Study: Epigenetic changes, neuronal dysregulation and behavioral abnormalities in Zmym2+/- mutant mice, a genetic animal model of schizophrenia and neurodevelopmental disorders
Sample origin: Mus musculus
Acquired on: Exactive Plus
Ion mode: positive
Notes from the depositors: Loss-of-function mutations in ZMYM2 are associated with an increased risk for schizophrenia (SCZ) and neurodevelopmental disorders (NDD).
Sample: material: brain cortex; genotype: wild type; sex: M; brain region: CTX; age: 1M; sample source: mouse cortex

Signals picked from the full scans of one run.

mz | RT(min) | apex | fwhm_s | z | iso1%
810.756 | 11.85 | 1.6e6 | 5 | 1 | 56
848.772 | 11.87 | 1.6e6 | 7 | 1 | 59
853.727 | 11.87 | 9.6e5 | 7 | 1 | 55
879.743 | 11.96 | 9.1e5 | 4 | 1 | 62
874.788 | 11.97 | 1.6e6 | 4 | 1 | 59
836.772 | 11.97 | 1.1e6 | 6 | 1 | 59
824.772 | 12.01 | 5.2e6 | 3 | 1 | 56
829.727 | 12.01 | 2.5e6 | 4 | 1 | 58
838.787 | 12.01 | 1.2e6 | 4 | 1 | 53
845.701 | 12.01 | 8.6e5 | 4 | 1 | 62
900.804 | 12.05 | 9.3e5 | 4 | 1 | 65
924.804 | 12.07 | 1.8e6 | 3 | 1 | 63
929.759 | 12.07 | 9.9e5 | 3 | 1 | 64
850.788 | 12.12 | 3.9e6 | 4 | 1 | 59
864.803 | 12.12 | 9.1e5 | 4 | 1 | 58
855.743 | 12.12 | 2.0e6 | 5 | 1 | 62
900.803 | 12.16 | 9.5e5 | 4 | 1 | 65
876.803 | 12.20 | 2.4e6 | 4 | 1 | 61
881.759 | 12.20 | 1.4e6 | 5 | 1 | 59
369.352 | 12.22 | 9.2e5 | 5 | - | -
902.820 | 12.31 | 1.4e6 | 4 | 1 | 61
907.775 | 12.31 | 9.0e5 | 4 | 1 | 60
852.804 | 12.36 | 3.3e6 | 4 | 1 | 59
857.759 | 12.36 | 1.8e6 | 4 | 1 | 56
866.819 | 12.36 | 8.0e5 | 4 | 1 | 64
878.819 | 12.46 | 2.0e6 | 5 | 1 | 59
883.775 | 12.46 | 1.3e6 | 4 | 1 | 54
880.835 | 12.74 | 1.0e6 | 4 | 1 | 63
289.294 | 13.15 | 1.1e6 | 276 | - | -
236.072 | 13.44 | 1.2e7 | 249 | - | -
288.290 | 13.44 | 5.9e6 | 302 | - | -
316.322 | 13.49 | 2.2e6 | 287 | - | -
237.075 | 13.62 | 1.3e6 | 248 | - | -
228.934 | 14.40 | 1.3e6 | 6 | 1 | 5
